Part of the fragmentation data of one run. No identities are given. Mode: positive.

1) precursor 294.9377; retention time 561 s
80.9324(5)
90.9787(100)
95.0878(7)
128.0724(7)
136.0860(5)
153.0911(7)
158.9602(27)
161.0186(5)
172.0524(6)
176.9717(6)
226.9490(52)
227.0287(5)
229.0093(5)
253.1371(5)
293.0085(8)
293.1700(6)

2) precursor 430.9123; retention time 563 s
90.9568(4)
90.9789(26)
96.9210(3)
126.0263(3)
158.9631(21)
169.0289(5)
171.0508(5)
184.8890(6)
185.0964(3)
196.8678(3)
200.8576(4)
226.8709(4)
226.9115(6)
226.9500(100)
230.9887(3)
252.8687(6)
258.0000(6)
262.9079(3)
293.8247(5)
294.9446(4)
295.8852(3)
305.9842(3)
311.2842(3)
316.9422(3)
321.1532(6)
339.3351(3)
345.2366(5)
350.9680(3)
355.3519(3)
362.9221(6)
367.0111(3)
382.9753(4)
428.2374(4)
428.2994(5)
429.2781(13)
429.3231(12)

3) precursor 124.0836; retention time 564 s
83.0640(2)
84.0585(1)
115.9633(1)
124.0871(100)

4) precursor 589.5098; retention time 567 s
90.9777(7)
107.0862(7)
123.1199(6)
140.0690(4)
158.9569(12)
163.1089(5)
184.8736(4)
184.9829(6)
185.8911(3)
190.9047(4)
193.9816(5)
199.1651(5)
216.9233(11)
226.9496(15)
234.2298(4)
236.9348(4)
251.8749(5)
252.8753(4)
253.8748(8)
255.0203(3)
282.8155(4)
310.1286(7)
310.3038(6)
311.2919(9)
320.8575(6)
334.9206(4)
352.8948(8)
357.2018(6)
367.8337(4)
420.8802(7)
425.0627(5)
515.4585(6)
522.9523(4)
571.4344(4)
587.4254(4)
587.5460(100)

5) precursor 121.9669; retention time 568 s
121.0743(15)
121.1012(7)
121.8738(6)
121.9667(100)
122.0691(7)
122.0953(12)

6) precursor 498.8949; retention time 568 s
80.9457(5)
90.9787(16)
96.9193(7)
135.0017(8)
140.0647(6)
148.0058(9)
158.9384(4)
158.9641(27)
160.9613(6)
162.8783(4)
186.0130(5)
226.9049(5)
226.9469(100)
232.1373(8)
252.8756(6)
273.9737(5)
280.8857(4)
284.8136(8)
285.8084(6)
291.0013(8)
294.9334(11)
301.8297(4)
320.8579(5)
326.8696(13)
329.1719(5)
333.8876(4)
362.9186(14)
396.9537(5)
428.3138(5)
430.9077(4)
443.4186(7)
458.9417(4)
473.0093(7)
496.2853(7)
496.3302(14)
496.5613(4)

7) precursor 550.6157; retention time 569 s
80.9509(39)
90.9774(28)
132.9876(25)
140.9796(26)
185.8945(21)
186.9760(19)
211.0403(17)
216.9223(40)
218.9248(25)
226.9033(19)
226.9386(19)
243.9309(19)
265.2505(19)
268.1496(18)
272.9722(18)
277.0946(30)
281.9323(19)
282.2509(19)
293.1357(19)
296.3326(18)
298.3441(100)
299.2829(26)
347.2163(19)
370.7812(29)
380.9256(18)
412.9858(29)
468.9998(19)
481.2165(29)
510.9873(19)
530.5063(27)
534.4109(24)
534.7928(21)
548.3732(28)
548.4440(18)
548.5482(19)
548.7881(24)

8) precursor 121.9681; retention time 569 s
103.0971(12)
121.9672(100)

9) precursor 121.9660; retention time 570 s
98.9523(12)
121.9663(100)

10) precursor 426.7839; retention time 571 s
80.9495(4)
90.9776(100)
91.9834(5)
135.0016(5)
158.9617(7)
183.0996(5)
184.8809(2)
184.9849(3)
190.9024(19)
226.9518(23)
242.8427(4)
252.8743(3)
258.8882(13)
289.1525(3)
290.9705(3)
310.8386(4)
311.8230(3)
357.1466(6)
359.2294(4)
361.1769(4)
362.9127(3)
404.9687(3)
408.4005(4)
424.4821(4)
425.2808(4)

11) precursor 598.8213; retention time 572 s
87.9806(8)
90.9755(21)
158.9355(7)
158.9622(54)
190.9013(7)
190.9298(12)
200.7777(8)
200.9556(21)
226.9092(9)
226.9486(100)
227.9536(12)
249.1398(8)
256.9600(7)
258.8789(9)
292.9422(7)
294.9323(14)
328.8877(10)
336.9207(8)
362.9248(79)
363.9226(16)
392.9325(8)
430.9146(28)
431.9203(16)
433.8330(8)
461.0630(7)
461.1595(10)
462.9688(8)
491.2404(9)
518.9730(8)
531.1948(10)
532.9692(7)
556.9299(11)
595.3786(8)
596.3176(12)
596.3787(15)
596.8816(17)

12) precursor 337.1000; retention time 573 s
111.0053(7)
123.1180(5)
134.9659(8)
135.0007(6)
140.9858(5)
156.9389(6)
167.9205(4)
169.0298(5)
182.8932(7)
200.9515(4)
208.9115(7)
234.0958(4)
269.0665(4)
279.1568(4)
316.9531(5)
335.2163(10)
337.1022(100)

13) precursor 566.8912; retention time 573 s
90.9736(8)
158.9595(42)
170.9680(7)
185.1475(7)
190.8945(10)
191.0168(12)
203.9164(10)
226.9508(100)
226.9881(7)
228.8802(10)
249.7480(10)
258.2556(11)
265.9494(10)
281.2809(7)
282.2806(19)
282.8272(7)
283.2683(9)
293.9044(9)
294.9417(9)
300.2972(15)
336.9262(9)
352.7990(12)
361.0954(8)
362.9265(34)
369.1397(7)
401.9315(10)
402.9438(10)
427.9648(10)
430.9091(44)
436.9907(7)
501.4737(8)
519.9951(7)
520.5893(11)
524.9775(8)
547.5300(7)
564.5451(7)

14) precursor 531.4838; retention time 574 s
90.9799(4)
122.9855(3)
132.9817(3)
158.9618(9)
161.0128(2)
175.9884(2)
184.8869(3)
192.8961(3)
200.9484(4)
226.9496(100)
227.9535(3)
249.2290(3)
308.9612(2)
352.8037(2)
362.9236(7)
387.9939(2)
397.0872(3)
464.9129(2)
465.2362(4)
473.4166(2)
488.8268(2)
529.3672(3)
529.4504(3)
531.4855(27)

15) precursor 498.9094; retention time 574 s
90.9786(19)
135.0885(4)
148.9333(5)
158.9613(31)
159.9639(8)
184.8479(5)
184.8880(8)
190.9106(6)
204.9898(5)
226.9103(12)
226.9485(100)
227.9541(7)
232.1364(5)
263.9312(5)
282.8240(4)
293.0068(4)
295.0309(4)
316.9740(4)
331.1994(5)
332.0262(4)
359.1493(5)
365.1367(6)
366.9585(4)
369.0026(6)
386.8598(4)
387.1823(5)
388.8634(5)
428.9838(4)
432.9778(4)
435.0455(4)
443.3380(4)
456.8282(4)
496.3565(4)
496.4817(4)
496.8437(7)
497.0258(6)

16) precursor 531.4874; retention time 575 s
90.9784(17)
158.9641(21)
184.8834(4)
200.9568(3)
226.9491(100)
227.9518(6)
317.1665(2)
360.8784(3)
362.8823(2)
362.9261(4)
393.1279(2)
414.7054(2)
425.4621(2)
444.3397(2)
462.8514(2)
484.8155(2)
493.0105(3)
529.0009(2)
529.3660(2)
531.4858(100)

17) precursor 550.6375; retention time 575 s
80.9507(5)
90.9749(2)
132.9671(2)
158.9624(7)
183.2035(3)
197.9736(3)
216.9230(2)
218.9239(2)
226.9522(4)
259.1132(3)
262.9660(2)
272.9736(3)
283.3071(2)
296.3406(2)
296.9915(2)
298.3077(3)
298.3454(9)
300.3512(2)
312.8846(2)
314.8456(2)
315.1786(2)
316.8448(4)
338.9739(3)
368.8156(3)
378.8636(2)
412.9947(2)
463.0427(2)
480.9330(3)
484.9032(3)
531.4174(2)
537.4205(2)
547.3901(3)
547.4893(3)
548.5350(2)
548.5968(2)
550.6292(100)

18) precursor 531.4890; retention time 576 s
90.9768(15)
122.8536(1)
127.9587(1)
132.9918(1)
135.0054(1)
158.9635(17)
179.1451(2)
190.9090(2)
196.9902(1)
200.9517(1)
202.1587(2)
226.9503(57)
227.9558(3)
228.9295(2)
257.9693(2)
279.8445(2)
279.8934(2)
282.9610(1)
294.9328(1)
296.9924(1)
324.9110(1)
327.9491(1)
348.0753(2)
353.9346(2)
364.9769(2)
418.7732(1)
436.9276(1)
488.8936(1)
529.3073(2)
529.3464(1)
529.4189(1)
531.4866(100)

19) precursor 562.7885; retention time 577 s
90.9772(33)
120.9856(8)
132.9931(6)
158.9625(52)
169.9921(7)
184.8876(12)
193.0823(6)
200.9556(6)
202.8410(6)
208.9083(7)
222.8989(9)
226.8741(6)
226.9474(100)
251.0028(6)
252.8728(6)
258.8897(6)
258.9569(6)
265.2496(9)
282.2790(13)
283.0120(8)
283.2834(19)
292.9626(6)
310.3066(33)
326.8760(14)
352.8956(6)
362.9135(8)
367.0787(6)
394.8590(6)
464.2297(7)
472.0697(7)
495.9598(7)
517.9283(6)
559.3770(6)
559.5175(45)
560.3859(6)
560.5121(21)

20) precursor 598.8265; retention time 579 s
90.9781(29)
132.9871(5)
140.0735(5)
146.9998(5)
158.9626(22)
188.9700(5)
226.9504(100)
227.9479(6)
252.8768(5)
255.1062(5)
276.8443(6)
284.8052(5)
294.9166(11)
294.9409(19)
312.3079(6)
312.3423(7)
320.8651(7)
322.1947(5)
324.9685(6)
327.2272(7)
336.9227(5)
338.9879(7)
352.9069(5)
362.9296(31)
425.1830(7)
428.7425(5)
430.9213(21)
432.9809(7)
433.8267(5)
462.9344(7)
466.2446(8)
506.6763(5)
530.0156(5)
554.9731(6)
560.9762(7)
596.6006(23)

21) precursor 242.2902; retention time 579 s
85.1056(24)
107.9703(100)
184.8864(42)
199.2315(28)

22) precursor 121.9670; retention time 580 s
120.9655(7)
121.0781(8)
121.9658(100)
122.0677(20)
122.1028(11)

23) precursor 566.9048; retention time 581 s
90.9800(26)
134.9817(8)
137.0004(7)
158.9636(50)
163.0011(7)
169.0361(6)
184.8865(13)
189.0288(9)
190.9026(8)
216.9197(10)
226.9490(100)
236.2450(9)
256.1986(7)
281.2884(6)
284.8157(11)
286.2226(8)
294.9347(15)
300.3035(6)
310.2986(7)
313.3344(7)
319.1816(6)
346.9795(7)
362.8612(17)
362.9016(6)
362.9291(20)
367.0324(8)
430.9169(28)
440.7727(6)
441.0033(7)
450.8380(6)
523.0211(7)
524.9994(7)
527.9756(6)
528.9841(11)
564.5245(10)
564.6630(7)

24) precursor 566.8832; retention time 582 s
90.9786(25)
91.9811(7)
140.9707(6)
158.9629(69)
160.9631(10)
184.8911(9)
200.9485(8)
204.9828(7)
226.9503(100)
262.1581(8)
264.2622(8)
282.2813(32)
283.9525(7)
294.9337(13)
296.8950(7)
300.1252(9)
300.2651(8)
300.2935(16)
301.2934(7)
302.2205(7)
304.9808(7)
307.0165(6)
318.6635(9)
324.1160(10)
332.9970(7)
338.9691(8)
354.8762(9)
362.9265(35)
363.9279(13)
367.8348(7)
430.9156(12)
431.9055(6)
460.9751(7)
507.2136(7)
521.8264(6)
563.5289(8)

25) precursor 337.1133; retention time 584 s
135.0002(100)
140.0697(27)
149.1263(24)
166.0574(30)
200.9397(27)
235.1270(30)
253.1957(30)
258.1087(41)
259.7667(27)

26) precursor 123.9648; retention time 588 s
83.0635(100)
123.9616(60)

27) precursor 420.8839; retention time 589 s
80.9501(43)
90.9775(31)
132.9902(15)
146.9797(21)
147.0002(12)
150.9914(11)
158.9624(58)
170.1207(9)
174.9863(15)
177.1200(20)
178.0905(12)
185.8899(16)
216.0140(13)
216.9204(92)
218.9253(22)
226.9465(100)
244.8651(15)
247.0091(10)
284.8500(9)
286.9607(11)
289.0671(9)
295.2132(11)
303.1400(12)
321.1433(12)
350.9939(11)
351.1719(15)
352.9769(11)
354.9737(11)
355.1435(9)
369.0105(17)
372.9581(11)
378.8276(11)
418.3936(9)
418.9873(11)
419.3152(10)

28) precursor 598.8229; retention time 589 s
87.0465(3)
90.9789(18)
91.9833(3)
92.9835(3)
129.9859(3)
132.9873(4)
158.9632(24)
162.9979(3)
175.0034(4)
204.9813(3)
218.9184(3)
226.9091(4)
226.9484(100)
235.9514(3)
251.9246(4)
258.8869(5)
259.9163(4)
266.2860(4)
294.9337(12)
295.8913(4)
295.9385(3)
301.0339(4)
311.3014(3)
313.2740(4)
352.8187(4)
362.8735(3)
362.9247(13)
364.2048(5)
397.0002(3)
407.2869(3)
430.9037(8)
465.2479(3)
529.0645(4)
549.8726(3)
560.5640(5)
596.5884(5)

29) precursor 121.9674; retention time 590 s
121.9652(100)
122.0559(7)
122.0999(18)

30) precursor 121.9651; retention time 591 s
80.9450(9)
121.9663(100)

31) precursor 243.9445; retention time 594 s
85.1024(7)
99.1190(8)
107.9672(15)
134.0346(7)
136.0853(6)
172.1140(8)
175.0412(7)
175.1203(6)
186.0913(6)
192.0661(7)
229.0992(11)
242.2838(100)

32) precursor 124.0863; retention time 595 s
83.0635(4)
124.0870(100)

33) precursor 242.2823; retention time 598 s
85.1043(5)
87.9801(2)
90.9784(4)
107.9692(17)
118.9735(2)
172.9795(3)
173.0143(2)
184.9782(2)
214.9864(2)
231.7869(2)
242.2812(100)

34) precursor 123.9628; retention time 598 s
83.0630(33)
100.9488(16)
116.9653(13)
123.9647(100)

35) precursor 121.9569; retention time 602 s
121.0450(7)
121.1030(5)
121.9667(100)
122.0685(5)
122.0961(10)

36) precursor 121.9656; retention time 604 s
121.9660(100)
122.0712(5)
122.0951(9)

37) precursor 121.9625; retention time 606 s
94.0675(100)

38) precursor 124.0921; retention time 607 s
83.0614(100)
84.0585(45)
112.0757(28)
121.9673(24)

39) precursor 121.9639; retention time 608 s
82.0694(9)
94.0601(9)
116.9507(10)
121.9664(100)

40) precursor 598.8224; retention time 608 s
90.9808(12)
146.9106(4)
158.9648(18)
200.9580(6)
226.9135(3)
226.9496(100)
240.9814(3)
258.0937(3)
294.9029(3)
294.9362(8)
296.1721(5)
325.9037(3)
326.9408(3)
362.9271(21)
362.9927(3)
375.2079(3)
394.8634(7)
400.6519(3)
403.3289(5)
430.9185(6)
433.0079(3)
434.9560(4)
434.9974(4)
462.6812(6)
462.8784(5)
464.0427(3)
465.0783(3)
529.0339(8)
530.7471(3)
530.8508(4)
540.9841(4)
545.7260(6)
594.5146(4)
596.2833(4)
596.3788(3)
596.5306(4)

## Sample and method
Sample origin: Homo sapiens
Acquired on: impact
Preparation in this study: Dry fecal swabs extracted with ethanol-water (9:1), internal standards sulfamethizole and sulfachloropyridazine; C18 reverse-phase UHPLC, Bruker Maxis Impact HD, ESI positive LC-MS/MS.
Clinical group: healthy
Time: day 12
Material: feces
Method: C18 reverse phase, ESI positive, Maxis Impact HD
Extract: ethanol-water (9:1)
Study: Malawi Legume Study
Keywords: Stool, metabolomics
